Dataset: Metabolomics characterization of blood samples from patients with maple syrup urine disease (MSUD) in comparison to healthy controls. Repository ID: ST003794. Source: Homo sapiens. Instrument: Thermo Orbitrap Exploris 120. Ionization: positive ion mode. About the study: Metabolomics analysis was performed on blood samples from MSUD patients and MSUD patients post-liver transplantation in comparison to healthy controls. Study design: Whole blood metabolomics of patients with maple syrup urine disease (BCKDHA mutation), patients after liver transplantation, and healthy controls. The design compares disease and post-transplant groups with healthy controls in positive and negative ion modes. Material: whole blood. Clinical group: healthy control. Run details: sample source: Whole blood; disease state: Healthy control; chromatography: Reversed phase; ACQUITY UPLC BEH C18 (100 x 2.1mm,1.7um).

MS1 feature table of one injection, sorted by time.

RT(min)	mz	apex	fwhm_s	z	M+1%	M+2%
2.06	131.534	1.1e6	10	-	-	-
2.06	207.018	3.7e5	8	-	-	-
2.06	342.300	3.1e5	5	-	-	-
2.06	90.009	2.8e5	4	-	-	-
2.06	407.219	1.6e5	9	-	-	-
2.06	274.625	1.5e5	3	-	-	-
2.06	139.963	1.4e5	12	-	-	-
2.06	442.259	1.2e6	4	1	30	15
2.06	278.610	5.2e5	3	2	25	-
2.06	110.519	3.8e5	17	-	-	-
2.06	370.332	2.7e5	7	-	-	-
2.06	524.275	2.3e5	5	1	35	-
2.06	397.201	1.4e5	4	-	-	-
2.06	364.285	1.4e5	5	-	-	-
2.07	132.531	4.6e5	8	-	-	-
2.07	414.228	4.2e5	4	1	35	-
2.07	528.309	3.3e5	4	1	31	-
2.07	566.322	3.0e5	4	-	-	-
2.07	435.157	2.7e5	4	1	27	-
2.07	407.756	2.6e5	8	-	-	-
2.07	407.249	2.0e5	5	-	-	-
2.07	582.296	1.9e5	3	-	-	-
2.07	445.764	1.8e5	7	-	-	-
2.07	235.169	3.2e5	4	-	-	-
2.07	432.764	1.1e5	6	-	-	-
2.07	373.314	1.0e5	6	-	-	-
2.08	114.017	1.2e5	6	-	-	-
2.08	287.633	1.3e6	4	2	33	-
2.08	478.293	6.1e5	4	1	27	-
2.08	812.542	2.7e5	16	-	-	-
2.08	224.012	1.4e5	11	-	-	-
2.08	400.342	1.3e5	7	-	-	-
2.08	309.242	1.3e5	10	-	-	-
2.08	642.247	1.1e5	4	-	-	-
2.09	186.981	1.1e6	11	1	7	-
2.09	267.172	1.1e6	4	1	15	-
2.09	558.296	1.0e6	3	1	31	-
2.09	139.988	7.4e5	11	-	-	-
2.09	312.230	3.1e5	4	-	-	-
2.09	140.996	2.7e5	11	-	-	-
2.09	816.576	2.5e5	26	-	-	-
2.09	226.012	2.1e5	10	-	-	-
2.09	143.959	1.7e5	10	-	-	-
2.09	185.989	1.7e5	9	-	-	-
2.09	574.259	1.6e5	4	-	-	-
2.09	405.740	1.4e5	9	-	-	-
2.09	396.347	1.1e5	4	-	-	-
2.09	470.369	1.1e5	3	-	-	-
2.09	219.195	1.6e5	3	-	-	-
2.10	209.946	1.5e5	13	-	-	-
2.10	381.110	1.1e5	4	-	-	-
2.10	266.610	1.0e5	3	-	-	-
2.10	426.343	1.1e5	4	-	-	-
2.11	104.107	4.9e5	87	-	-	-
2.11	365.136	2.2e5	4	1	25	-
2.11	382.316	2.1e5	3	-	-	-
2.11	289.237	1.2e5	4	-	-	-
2.11	388.212	1.9e5	4	-	-	-
2.11	322.295	1.7e5	4	-	-	-
2.11	338.290	1.6e5	4	-	-	-
2.11	112.520	1.5e5	4	-	-	-
2.11	813.546	1.2e5	16	-	-	-
2.11	277.237	1.1e5	4	-	-	-
2.11	366.321	1.1e5	4	-	-	-
2.11	306.264	1.3e6	4	1	18	-
2.11	482.324	3.7e5	5	1	28	-
2.11	334.295	2.9e5	5	1	24	-
2.11	365.209	1.8e5	8	-	-	-
2.11	300.290	1.4e5	7	-	-	-
2.11	828.516	1.4e5	12	-	-	-
2.12	396.311	1.5e5	6	-	-	-
2.12	114.066	1.3e5	55	-	-	-
2.13	444.309	1.3e6	4	1	24	-
2.13	421.233	4.1e5	4	1	20	-
2.13	858.584	2.1e5	15	-	-	-
2.13	437.206	2.2e5	3	-	-	-
2.13	406.280	1.7e5	4	-	-	-
2.14	812.520	1.1e5	11	-	-	-
2.14	282.279	3.3e5	6	-	-	-
2.14	279.159	3.0e5	3	-	-	-
2.14	149.023	1.1e5	3	-	-	-
2.15	546.355	5.9e5	5	1	30	-
2.15	837.605	2.0e5	14	-	-	-
2.15	616.463	1.2e5	4	-	-	-
2.16	836.601	4.1e5	16	-	-	-
2.16	139.123	1.6e5	45	-	-	-
2.16	817.579	1.3e5	17	-	-	-
2.16	859.588	1.1e5	18	-	-	-
2.17	321.167	3.5e5	4	1	16	-
2.17	528.411	1.6e5	3	1	32	-
2.17	572.437	1.5e5	3	-	-	-
2.17	484.385	1.4e5	4	-	-	-
2.18	308.280	2.6e5	4	1	18	-
2.18	394.259	1.2e5	3	-	-	-
2.19	380.337	2.2e5	4	1	23	-
2.19	313.235	1.8e5	4	-	-	-
2.19	291.253	1.6e5	4	1	17	-
2.19	357.261	1.2e5	4	-	-	-
2.19	336.311	3.7e5	4	-	-	-
2.19	396.332	3.2e5	4	1	21	-
2.19	352.306	2.3e5	4	1	23	-
2.19	440.358	2.2e5	4	1	24	-
2.19	401.287	1.2e5	4	-	-	-
2.20	448.291	3.8e5	10	-	-	-
2.20	775.568	4.1e5	46	-	-	-
2.20	756.554	3.0e5	33	-	-	-
2.20	798.564	2.5e5	35	-	-	-
2.20	801.584	1.5e5	26	-	-	-
2.20	797.551	1.5e5	33	-	-	-
2.23	772.549	8.7e5	30	1	50	-
2.23	774.565	8.5e5	48	-	-	-
2.23	800.581	2.7e5	67	-	-	-
2.23	570.422	1.4e5	3	-	-	-
2.23	466.316	1.3e5	7	-	-	-
2.23	614.448	1.1e5	3	-	-	-
2.23	526.395	1.1e5	4	1	35	-
2.23	838.558	1.0e5	13	-	-	-
2.24	530.348	2.1e5	3	1	46	-
2.24	175.034	1.4e5	9	-	-	-
2.24	590.427	1.1e5	4	1	45	-
2.25	546.400	1.5e5	4	-	-	-
2.25	442.353	1.1e5	4	-	-	-
2.25	654.332	1.1e6	3	1	34	8
2.25	637.306	3.4e5	3	1	34	-
2.25	659.288	2.6e5	3	1	38	-
2.25	502.374	1.9e5	4	1	28	-
2.25	414.321	1.4e5	4	-	-	-
2.25	675.262	1.2e5	3	-	-	-
2.25	75.819	1.1e5	3	-	-	-
2.25	695.359	2.0e5	3	1	40	-
2.25	458.348	1.8e5	4	1	33	-
2.26	406.353	3.0e5	4	1	28	-
2.27	378.321	8.1e5	4	1	22	-
2.27	498.400	1.7e5	5	-	-	-
2.27	542.427	1.4e5	5	1	33	-
2.27	586.309	1.1e5	15	-	-	-
2.28	576.332	9.0e5	3	1	38	10
2.28	350.326	3.1e5	4	1	20	-
2.28	410.348	2.5e5	4	1	25	-
2.28	366.321	2.2e5	4	1	18	-
2.28	548.301	2.2e5	3	1	40	-
2.28	454.374	1.9e5	4	-	-	-
2.28	531.274	1.3e5	4	1	41	-
2.28	569.230	1.1e5	4	1	40	-
2.28	327.251	1.6e5	4	-	-	-
2.28	305.269	1.4e5	4	-	-	-
2.29	99.056	6.6e5	1	-	-	-
2.29	83.060	4.6e5	1	-	-	-
2.29	87.092	2.3e5	1	-	-	-
2.29	123.079	1.8e5	1	-	-	-
2.29	322.295	1.5e5	6	-	-	-
2.29	371.277	1.4e5	3	-	-	-
2.29	519.325	3.8e5	15	-	-	-
2.29	376.319	1.1e5	4	-	-	-
2.30	522.356	1.3e6	15	-	-	-
2.30	450.322	6.5e5	6	1	28	-
2.30	336.326	3.6e5	4	1	28	-
2.30	594.377	1.8e5	10	1	36	-
2.30	422.290	1.6e5	6	1	28	-
2.30	399.394	1.1e5	5	1	40	-
2.31	111.522	1.3e5	5	-	-	-
2.31	99.014	1.2e5	2	-	-	-
2.32	523.359	4.2e5	13	-	-	-
2.32	352.321	2.0e5	5	-	-	-
2.32	113.964	3.9e5	5	-	-	-
2.32	688.521	3.9e5	5	-	-	-
2.33	159.969	3.6e5	5	-	-	-
2.33	180.990	2.1e5	6	-	-	-
2.33	452.337	1.7e5	6	-	-	-
2.33	296.146	1.6e5	5	2	44	-
2.33	154.990	1.2e6	5	1	4	-
2.33	418.748	1.4e5	5	2	42	-
2.33	209.946	1.4e5	5	-	-	-
2.34	89.507	1.5e6	4	-	-	-
2.34	600.469	1.3e6	5	1	35	-
2.34	186.981	1.1e6	6	1	6	14
2.34	141.959	1.1e6	5	-	-	-
2.34	110.522	7.4e5	4	-	-	-
2.34	109.023	4.7e5	4	-	-	-
2.34	130.533	4.0e5	5	-	-	-
2.34	205.017	2.5e5	5	-	-	-
2.34	195.993	1.8e5	4	-	-	-
2.34	143.959	1.8e5	5	-	-	-
2.34	99.014	1.5e5	4	-	-	-
2.34	113.017	1.3e5	5	-	-	-
2.34	110.519	1.2e5	5	-	-	-
2.34	138.995	1.1e5	5	-	-	-
2.34	112.018	9.0e5	5	-	-	-
2.34	99.512	2.9e5	5	-	-	-
2.34	544.338	2.8e5	16	-	-	-
2.34	140.996	2.6e5	5	-	-	-
2.34	226.012	2.3e5	5	-	-	-
2.34	406.748	2.2e5	4	2	51	-
2.34	110.521	1.9e5	4	-	-	-
2.34	443.219	1.9e5	6	-	-	-
2.34	577.371	1.7e5	4	-	-	-
2.34	584.473	1.7e5	5	1	42	-
2.34	689.525	1.5e5	5	-	-	-
2.34	90.507	1.5e5	5	-	-	-
2.34	605.424	1.3e5	5	-	-	-
2.34	399.764	1.3e5	4	2	52	-
2.34	345.257	1.2e5	4	-	-	-
2.34	118.528	1.2e5	5	-	-	-
2.34	397.379	1.1e5	5	-	-	-
2.34	161.970	1.0e5	5	-	-	-
2.34	517.371	4.1e5	4	1	31	-
2.34	131.534	4.1e5	5	-	-	-
2.34	540.447	3.5e5	5	1	27	-
2.34	533.345	2.4e5	4	-	-	-
2.34	130.522	1.6e5	4	-	-	-
2.34	97.515	1.6e5	5	-	-	-
2.34	282.910	1.3e5	5	-	-	-
2.34	103.956	1.1e5	11	-	-	-
2.35	644.495	6.7e5	5	1	36	8
2.35	496.421	6.2e5	5	-	-	-
2.35	139.988	4.7e5	6	-	-	-
2.35	111.522	2.0e5	4	-	-	-
2.35	185.989	1.6e5	5	-	-	-
2.35	560.312	1.2e5	5	-	-	-
2.35	119.014	1.2e5	5	-	-	-
2.35	429.319	9.1e5	5	1	25	-
2.35	473.345	6.5e5	4	1	29	-
2.35	561.397	2.3e5	5	1	38	-
2.35	821.529	1.1e5	5	1	63	-
2.35	407.337	1.1e5	3	-	-	-
2.36	408.368	1.1e6	5	1	25	6
2.36	492.364	1.6e5	6	-	-	-
2.36	445.293	1.4e5	4	-	-	-
2.36	452.395	7.6e5	5	1	25	-
2.36	534.296	4.1e5	11	-	-	-
2.36	363.311	4.0e5	5	1	23	-
2.36	497.424	2.3e5	4	-	-	-
2.36	489.319	2.0e5	4	1	29	-
2.36	401.266	1.2e5	3	-	-	-
2.36	741.529	1.2e5	37	-	-	-
2.37	427.246	2.2e5	7	1	32	-
2.37	820.526	1.7e5	8	-	-	-
2.37	514.377	1.5e5	6	2	62	-
2.37	384.347	1.3e5	5	-	-	-
2.37	536.390	1.3e5	6	2	62	-
2.37	357.240	1.2e5	5	-	-	-
2.37	364.342	8.6e5	5	1	24	-
2.37	247.167	5.4e5	38	-	-	-
2.37	385.292	5.3e5	5	1	24	-
2.37	341.266	4.1e5	5	1	19	-
2.37	796.526	3.4e5	31	1	52	-
2.37	121.966	1.8e5	25	-	-	-
2.38	336.311	5.5e5	6	1	20	-
2.38	319.284	2.5e5	5	1	28	-
2.39	448.337	1.6e5	5	2	54	-
2.40	448.363	1.2e5	4	-	-	-
2.41	701.560	7.4e5	38	-	-	-
2.41	818.591	5.8e5	26	1	44	-
2.41	343.286	4.6e5	28	2	51	-
2.41	611.185	2.7e5	15	1	60	-
2.41	740.523	1.8e5	25	-	-	-
2.41	398.363	1.4e5	5	-	-	-
2.41	86.953	1.3e5	31	-	-	-
2.41	723.542	1.3e5	26	-	-	-
2.41	744.555	1.3e5	35	-	-	-
2.41	758.534	1.2e5	2	-	-	-
2.41	675.544	5.2e5	44	-	-	-
2.41	470.350	2.0e5	6	2	58	-
2.41	790.589	1.4e5	5	1	49	-
2.42	450.379	3.3e5	5	1	30	-
2.42	610.184	5.1e5	17	-	-	-
2.42	226.951	1.9e5	21	-	-	-
2.42	478.410	1.5e5	3	-	-	-
2.43	409.201	2.3e5	4	1	21	-
2.43	582.208	1.2e5	3	1	51	-
2.43	399.211	1.9e5	4	1	22	-
2.44	377.229	1.2e6	4	1	18	8
2.44	554.176	2.1e5	4	1	41	-
2.44	422.287	1.4e5	4	-	-	-
2.44	792.553	1.1e5	3	-	-	-
2.44	658.511	8.2e5	5	1	34	9
2.44	702.537	4.4e5	5	1	44	13
2.44	746.563	2.8e5	5	1	50	-
2.44	794.531	2.4e5	25	1	56	-
2.44	554.463	2.4e5	5	-	-	-
2.44	454.293	1.8e5	22	-	-	-
2.44	342.278	1.6e5	40	-	-	-
2.45	614.484	1.2e6	5	1	36	8
2.45	804.552	4.8e5	26	1	52	-
2.45	811.605	4.3e5	31	1	47	-
2.45	809.589	3.8e5	32	-	-	-
2.45	531.387	2.9e5	5	-	-	-
2.45	528.438	2.1e5	5	-	-	-
2.45	766.575	1.9e5	20	1	47	-
2.45	689.560	1.9e5	38	-	-	-
2.45	575.413	1.7e5	5	1	35	-
2.45	598.489	1.3e5	4	1	31	-
2.45	84.510	1.2e5	2	-	-	-
2.45	725.557	2.9e5	29	1	45	-
2.45	840.573	2.4e5	25	1	57	-
2.45	636.424	2.0e5	8	1	30	-
2.45	744.591	1.3e5	31	-	-	-
2.45	79.029	1.1e5	6	-	-	-
2.46	705.581	1.6e5	30	-	-	-
2.46	511.440	2.6e5	5	-	-	-
2.46	676.547	2.3e5	39	-	-	-
2.46	729.591	2.2e5	29	-	-	-
2.46	503.335	1.7e5	5	-	-	-
2.46	421.352	1.6e5	6	-	-	-
2.46	768.554	1.6e5	24	-	-	-
2.46	766.539	1.3e5	30	-	-	-
2.46	532.390	1.0e5	5	-	-	-
2.47	799.568	1.2e5	30	-	-	-
2.47	399.308	1.0e6	5	1	22	-
2.47	487.361	8.7e5	5	1	26	-
2.47	510.437	7.3e5	5	-	-	-
2.47	377.326	6.9e5	6	1	23	-
2.48	351.330	2.8e5	5	-	-	-
2.48	151.096	2.1e5	6	-	-	-
2.48	158.964	1.3e5	16	-	-	-
2.48	371.256	1.2e5	5	-	-	-
2.48	297.290	1.3e5	5	-	-	-
2.48	459.308	1.2e5	5	-	-	-
2.49	195.123	3.1e5	36	-	-	-
2.49	282.279	1.1e5	6	-	-	-
2.49	350.327	1.2e6	5	-	-	-
2.49	395.356	8.0e5	6	-	-	-
2.49	355.282	7.2e5	6	1	19	-
2.49	333.300	3.6e5	6	-	-	-
2.49	379.361	3.4e5	6	1	15	-
2.49	480.309	1.5e5	18	-	-	-
2.50	702.563	2.8e5	40	-	-	-
2.50	352.291	1.5e5	18	-	-	-
2.50	811.669	1.2e5	39	1	62	-
2.50	672.422	1.2e5	8	-	-	-
2.50	697.526	1.1e5	12	-	-	-
2.50	810.602	7.8e5	42	-	-	-
2.50	145.170	1.2e5	30	-	-	-
2.51	354.337	1.1e5	4	-	-	-
2.54	510.356	1.3e5	16	-	-	-
2.55	650.440	4.0e5	11	1	42	-
2.56	154.990	2.1e5	8	-	-	-
2.56	110.522	1.1e5	2	-	-	-
2.57	110.020	1.3e6	5	-	-	-
2.57	89.507	2.3e5	6	-	-	-
2.57	141.959	2.0e5	6	-	-	-
2.57	182.985	7.6e5	6	-	-	-
2.57	672.526	2.1e5	6	1	47	20
2.57	716.552	1.3e5	5	1	56	-
2.58	98.512	5.5e5	5	-	-	-
2.58	584.474	4.1e5	7	1	28	-
2.58	501.376	1.2e5	7	-	-	-
2.59	816.623	1.3e5	28	-	-	-
2.59	458.354	1.2e5	5	-	-	-
2.59	110.522	1.5e5	2	-	-	-
2.60	480.426	3.3e5	6	1	27	-
2.60	628.500	2.7e5	6	1	40	-
2.60	207.159	2.2e5	81	-	-	-
2.61	436.400	9.8e5	6	1	25	4
2.61	540.447	5.8e5	6	1	32	-
2.61	391.342	3.3e5	6	-	-	-
2.61	452.395	1.5e6	6	1	24	-
2.61	496.421	8.7e5	6	1	28	7
2.61	413.324	4.7e5	6	1	25	-
2.61	457.350	4.5e5	6	-	-	-
2.61	733.558	3.4e5	46	-	-	-
2.61	393.377	2.0e5	6	-	-	-
2.61	524.452	1.1e5	6	1	35	-
2.62	392.373	8.6e5	6	-	-	-
2.62	369.298	3.7e5	7	-	-	-
2.62	347.316	1.5e5	8	1	26	-
2.62	174.128	1.3e5	100	-	-	-
2.63	364.342	7.4e5	8	1	23	-
2.64	777.584	1.8e5	28	-	-	-
2.66	666.369	5.9e5	5	1	38	10
2.66	116.144	5.5e5	41	-	-	-
2.66	638.337	2.9e5	5	-	-	-
2.66	621.311	1.2e5	4	-	-	-
2.66	643.293	1.2e5	4	-	-	-
2.68	789.620	1.1e5	32	-	-	-
2.69	639.341	1.1e5	4	1	34	-
2.70	787.605	9.0e5	58	-	-	-
2.70	732.554	7.3e5	47	-	-	-
2.70	776.581	3.5e5	27	-	-	-
2.70	680.481	2.5e5	10	1	46	12
2.70	803.600	1.4e5	21	-	-	-
2.70	708.512	5.8e5	12	-	-	-
2.70	796.547	2.8e5	6	-	-	-
2.70	84.398	1.9e5	45	-	-	-
2.70	832.585	1.7e5	7	-	-	-
2.70	86.729	1.2e5	6	-	-	-
2.71	251.185	1.8e5	77	-	-	-
2.71	706.539	1.2e5	42	-	-	-
2.71	784.586	1.4e6	54	1	47	-
2.71	781.556	1.3e6	25	-	-	-
2.71	84.286	4.2e5	24	-	-	-
2.71	754.536	2.3e5	8	1	44	-
2.71	663.454	1.9e5	9	1	62	-
2.71	794.606	1.6e5	41	-	-	-
2.71	84.510	1.5e5	51	-	-	-
2.71	822.563	1.1e5	9	-	-	-
2.72	709.515	2.6e5	14	1	31	-
2.72	824.579	1.1e5	12	-	-	-
2.73	101.071	1.4e6	6	-	-	-
2.73	207.124	1.6e5	96	-	-	-
